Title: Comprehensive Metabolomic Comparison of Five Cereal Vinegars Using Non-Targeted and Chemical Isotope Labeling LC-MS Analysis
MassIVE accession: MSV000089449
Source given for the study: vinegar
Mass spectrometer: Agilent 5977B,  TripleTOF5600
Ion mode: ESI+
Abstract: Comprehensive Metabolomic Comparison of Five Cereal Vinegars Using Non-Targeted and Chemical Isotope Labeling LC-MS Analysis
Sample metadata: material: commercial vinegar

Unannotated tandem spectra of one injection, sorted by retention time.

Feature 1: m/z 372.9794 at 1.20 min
73.0494 [174]
74.0561 [150]
84.9616 [254]
124.9446 [146]
138.9709 [188]
154.9506 [90]
160.9075 [92]
182.9664 [108]
183.9581 [158]
184.9538 [99]
198.9389 [999]
199.9470 [144]
204.9043 [187]
216.9575 [214]
250.9673 [115]
250.9804 [173]
252.9615 [139]
252.9717 [139]
261.9326 [94]
266.9989 [95]
269.0007 [463]
269.8799 [262]
270.9105 [108]
312.9190 [360]
318.8798 [311]
336.9318 [213]
357.0684 [110]
357.0923 [137]

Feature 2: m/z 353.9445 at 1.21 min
84.9603 [499]
108.9638 [151]
124.9386 [112]
154.9546 [120]
162.9049 [335]
176.8847 [227]
178.8921 [158]
179.9443 [117]
182.9606 [532]
184.9599 [268]
189.9183 [223]
198.9388 [999]
200.9035 [167]
202.9043 [143]
206.8929 [340]
216.9034 [129]
216.9440 [129]
219.9238 [201]
220.8769 [305]
223.9890 [216]
224.8884 [216]
260.8693 [127]
266.9599 [171]
296.8338 [136]
298.8333 [151]
306.8387 [123]
334.8565 [128]
335.8657 [208]

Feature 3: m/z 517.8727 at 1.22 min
84.9608 [250]
198.9264 [173]
224.9559 [163]
238.9049 [168]
283.8731 [183]
302.8870 [710]
348.8323 [305]
354.9143 [205]
360.8679 [207]
365.8014 [208]
375.8537 [211]
394.8526 [162]
416.8874 [999]
418.8884 [223]
422.8271 [168]
425.9271 [393]
429.8161 [225]
430.9558 [508]
433.3871 [226]
437.3329 [227]
439.8118 [998]
440.7920 [400]
444.7615 [172]
445.7576 [230]
450.8553 [231]
458.8613 [699]
466.3144 [176]
471.9264 [177]

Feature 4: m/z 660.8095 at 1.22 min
198.9418 [169]
238.9213 [361]
392.7802 [174]
395.8488 [174]
424.9148 [241]
432.8511 [486]
462.7982 [188]
462.8862 [188]
464.9076 [189]
508.8866 [593]
509.3483 [330]
552.5930 [274]
554.8379 [275]
558.7123 [207]
562.8865 [208]
564.8889 [278]
565.7361 [208]
571.3202 [140]
581.2737 [281]
587.8316 [142]
591.8984 [213]
594.2904 [214]
613.2529 [145]
614.8755 [290]
614.9178 [999]
614.9440 [760]
615.0060 [290]
637.8482 [221]

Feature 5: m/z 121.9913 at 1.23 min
55.0217 [54]
62.9652 [29]
66.0216 [89]
71.9387 [233]
79.0581 [98]
80.0494 [65]
80.0595 [65]
80.9398 [691]
84.9577 [101]
102.9454 [999]
103.9452 [187]
118.9211 [240]

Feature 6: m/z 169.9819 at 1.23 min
56.9674 [30]
66.0195 [104]
68.0567 [20]
68.9838 [999]
70.9820 [30]
82.0187 [22]
85.0346 [41]
86.9946 [245]
95.0609 [72]
102.9435 [133]
103.9473 [24]
110.0086 [154]
111.0132 [34]
118.9212 [221]
120.9504 [35]
121.9517 [31]
122.9473 [22]
133.8972 [32]
142.9232 [26]
144.9183 [22]
160.9344 [61]

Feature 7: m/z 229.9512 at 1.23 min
70.0741 [78]
84.9635 [86]
86.9931 [218]
102.9442 [569]
103.9429 [143]
110.0154 [98]
118.9192 [535]
126.9282 [733]
133.9019 [108]
142.9217 [999]
144.9307 [743]
158.8973 [265]
160.9367 [738]
162.8999 [89]
162.9332 [209]
170.9004 [122]
172.9158 [92]
176.9133 [124]
179.9161 [157]
182.9022 [221]
186.9187 [128]
188.9287 [704]
206.9322 [134]
210.9078 [170]
222.8848 [623]
222.8962 [174]
223.8935 [140]
224.8757 [140]

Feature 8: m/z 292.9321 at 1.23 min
110.0728 [194]
114.0985 [222]
118.9172 [604]
136.9310 [458]
142.9186 [166]
158.9015 [465]
159.9017 [336]
174.8825 [122]
182.9079 [281]
187.9253 [127]
188.9282 [222]
190.9047 [160]
198.1175 [260]
200.9164 [360]
200.9319 [197]
202.9160 [132]
204.8858 [199]
216.1225 [119]
222.8870 [276]
234.9106 [177]
238.8665 [999]
238.8921 [143]
256.8711 [538]
256.8801 [593]
257.8627 [149]
262.8639 [150]
276.1502 [115]
279.8303 [116]

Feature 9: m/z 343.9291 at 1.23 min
110.0635 [28]
118.9202 [29]
155.1052 [45]
158.9040 [164]
174.8844 [24]
176.9151 [24]
222.8760 [54]
234.8792 [41]
238.8656 [999]
249.8458 [43]
256.8566 [43]
256.8770 [893]
272.9070 [44]
274.8841 [89]
302.8804 [187]

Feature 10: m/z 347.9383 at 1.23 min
98.9843 [55]
118.9221 [92]
136.9335 [53]
144.9228 [94]
165.9718 [52]
190.9287 [63]
200.9146 [72]
218.9320 [76]
221.8712 [63]
222.8859 [91]
223.8824 [98]
224.8875 [999]
240.8999 [86]
241.9054 [54]
242.8993 [980]
252.8865 [58]
259.9136 [58]
260.9129 [162]
261.8490 [79]
270.8600 [52]
270.8944 [133]
279.8680 [82]
288.9007 [510]
302.8628 [79]
330.1451 [58]
331.1548 [89]
336.8393 [66]
340.7901 [92]

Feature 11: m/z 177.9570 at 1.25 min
56.9678 [76]
102.9260 [153]
102.9424 [46]
110.0700 [42]
118.9208 [999]
136.9301 [343]
142.9264 [41]

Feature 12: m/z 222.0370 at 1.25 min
72.0841 [100]
73.0833 [50]
96.0452 [33]
102.9431 [999]
104.9413 [51]
112.0834 [35]
118.9165 [27]
118.9250 [28]
120.9539 [946]
121.9558 [37]
130.9492 [120]
138.9642 [232]
142.9255 [125]
143.9351 [20]
143.9660 [85]
143.9749 [125]
144.9268 [40]
148.9568 [31]
148.9675 [20]
156.9675 [73]
161.9762 [143]
162.9821 [75]
169.1089 [87]
186.1157 [91]
187.1161 [137]

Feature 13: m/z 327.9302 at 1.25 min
84.0472 [28]
104.1066 [31]
118.9162 [44]
136.0776 [59]
142.9217 [122]
148.9620 [81]
156.0762 [51]
160.9351 [39]
180.9709 [41]
198.8832 [29]
200.9144 [29]
203.9916 [116]
222.8869 [999]
233.9298 [109]
240.8977 [827]
244.0639 [48]
258.9141 [90]
268.8918 [67]
280.0153 [34]
286.8980 [86]

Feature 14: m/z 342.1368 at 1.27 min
85.0324 [35]
96.0401 [75]
144.0667 [126]
145.0778 [23]
161.9357 [73]
162.0742 [170]
179.9890 [230]
180.9725 [244]
214.8383 [56]
216.1237 [84]
240.0800 [148]
270.1048 [188]
288.1094 [162]
306.1192 [999]
324.1353 [137]

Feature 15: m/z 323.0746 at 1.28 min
70.0676 [80]
83.0054 [116]
141.0721 [38]
143.0160 [114]
156.0435 [595]
157.0453 [119]
195.9635 [44]
221.0477 [283]
230.9141 [48]
323.0730 [999]

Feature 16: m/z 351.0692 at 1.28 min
156.0371 [999]
185.1026 [363]

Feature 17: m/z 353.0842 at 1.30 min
59.0785 [113]
112.0631 [44]
118.0853 [999]
119.0922 [69]
156.0391 [144]
170.0345 [55]
220.0284 [62]
236.0661 [97]
236.0780 [32]
236.1525 [306]
353.0797 [79]
353.0879 [355]

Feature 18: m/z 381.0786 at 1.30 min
118.0860 [146]
148.0868 [15]
156.0369 [100]
156.0506 [46]
264.1562 [249]
264.1773 [60]
292.0951 [84]
381.0787 [999]

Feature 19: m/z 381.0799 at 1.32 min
70.0654 [101]
70.0727 [35]
95.0617 [41]
97.0298 [21]
112.0863 [116]
118.0875 [515]
119.0876 [69]
138.0579 [74]
146.0947 [57]
147.0859 [38]
156.0436 [124]
190.0769 [29]
236.1560 [32]
263.3188 [68]
264.1548 [999]
363.1534 [80]
381.0849 [662]

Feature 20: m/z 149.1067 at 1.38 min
51.0273 [11]
53.0427 [75]
54.0380 [11]
65.0412 [49]
66.0364 [336]
67.0311 [13]
67.0568 [44]
68.0523 [16]
70.0666 [18]
77.0422 [16]
79.0560 [13]
80.0513 [454]
92.0396 [13]
93.0587 [16]
94.0666 [14]
95.0620 [13]
106.0676 [25]
107.0622 [87]
108.0799 [17]
119.0599 [22]
121.0769 [298]
122.0865 [23]
131.0616 [20]
132.0717 [26]
133.0756 [84]
134.0846 [169]
147.0910 [82]
149.1073 [999]

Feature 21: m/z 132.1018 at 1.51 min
53.0065 [50]
53.0427 [32]
55.0581 [120]
56.0533 [999]
57.0610 [653]
58.0688 [236]
59.0514 [40]
67.0574 [70]
69.0726 [746]
70.0312 [26]
70.0677 [127]
71.0757 [36]
73.0675 [51]
86.0980 [662]

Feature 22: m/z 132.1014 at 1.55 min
53.0058 [53]
53.0419 [31]
55.0578 [132]
56.0530 [999]
57.0606 [710]
58.0683 [244]
59.0518 [36]
67.0573 [68]
68.0292 [23]
69.0724 [730]
70.0672 [124]
71.0743 [29]
73.0678 [71]
86.0980 [672]

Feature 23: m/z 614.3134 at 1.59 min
70.0672 [59]
84.0436 [20]
129.0657 [23]
130.0491 [50]
147.0750 [131]
226.1165 [25]
227.0990 [75]
240.0940 [24]
244.1282 [999]
258.1061 [33]
275.1352 [24]
276.1466 [24]
292.1264 [26]
337.1502 [55]
483.2163 [368]

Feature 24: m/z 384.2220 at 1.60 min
69.0710 [21]
86.0595 [21]
86.0668 [25]
86.0971 [915]
87.0452 [46]
104.0719 [30]
121.0703 [22]
132.1012 [999]
141.0936 [30]
158.1179 [76]
176.1265 [127]
182.0874 [21]
209.0668 [23]
269.1474 [26]

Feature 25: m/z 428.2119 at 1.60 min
70.0677 [241]
72.0827 [46]
86.0972 [624]
110.0740 [45]
116.0746 [33]
130.0551 [55]
132.1015 [999]
143.0813 [249]
147.0775 [54]
158.1190 [56]
163.0775 [35]
169.1329 [484]
180.1032 [97]
181.1042 [51]
189.1201 [87]
197.1002 [43]
197.1279 [313]
214.1210 [85]
215.1396 [135]
216.1449 [70]
217.1461 [128]
220.1155 [46]
244.1361 [45]
244.1610 [35]
286.1771 [516]
296.1282 [35]
410.2189 [83]
410.2349 [35]

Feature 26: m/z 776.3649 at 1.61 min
132.1013 [29]
147.0757 [43]
209.0946 [32]
210.1107 [32]
212.1233 [30]
227.0997 [33]
230.1367 [106]
240.0988 [67]
241.0810 [67]
244.1286 [505]
248.1469 [33]
257.1241 [175]
258.1046 [264]
258.1302 [200]
259.0885 [27]
275.1346 [175]
276.1447 [718]
292.1296 [34]
294.1517 [319]
337.1481 [239]
369.1414 [40]
389.2027 [39]
465.2091 [68]
466.1959 [50]
483.1439 [62]
483.2170 [999]
645.2302 [33]
776.3608 [111]

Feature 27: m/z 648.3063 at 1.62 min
132.1020 [55]
144.1018 [37]
147.0759 [33]
210.1128 [33]
212.1278 [65]
230.1382 [296]
248.1492 [107]
258.1333 [483]
276.1437 [999]
294.1542 [318]
355.1624 [69]
648.3043 [29]

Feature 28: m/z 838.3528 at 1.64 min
86.0983 [162]
97.0284 [79]
115.0388 [94]
132.1019 [456]
133.0495 [61]
211.0604 [227]
217.0688 [37]
228.1210 [30]
229.0707 [391]
244.1263 [50]
245.1100 [122]
246.1338 [44]
247.0840 [143]
264.1362 [42]
265.0915 [864]
311.1305 [110]
311.1507 [30]
361.0964 [39]
361.1169 [73]
396.1920 [44]
397.1302 [294]
443.1823 [100]
484.2047 [238]
528.2328 [78]
529.1704 [35]
660.2698 [36]
706.3100 [80]
838.3544 [999]

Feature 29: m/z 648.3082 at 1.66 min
132.1018 [33]
144.1027 [27]
147.0763 [20]
210.1128 [27]
212.1264 [43]
230.1384 [226]
248.1474 [60]
258.1331 [331]
276.1436 [999]
294.1545 [478]
355.1626 [48]
648.3040 [30]

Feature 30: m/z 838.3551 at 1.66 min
86.0967 [140]
97.0283 [88]
115.0382 [49]
132.1019 [484]
133.0482 [64]
211.0591 [231]
229.0684 [345]
244.1268 [110]
245.1087 [95]
246.1305 [52]
247.0803 [126]
264.1481 [75]
265.0920 [727]
311.1268 [105]
361.1126 [90]
368.1573 [43]
369.1501 [41]
396.1867 [49]
397.1284 [310]
443.1802 [103]
483.2139 [41]
483.2411 [43]
484.2121 [164]
505.1987 [42]
528.2261 [90]
529.1569 [59]
660.2749 [96]
838.3519 [999]
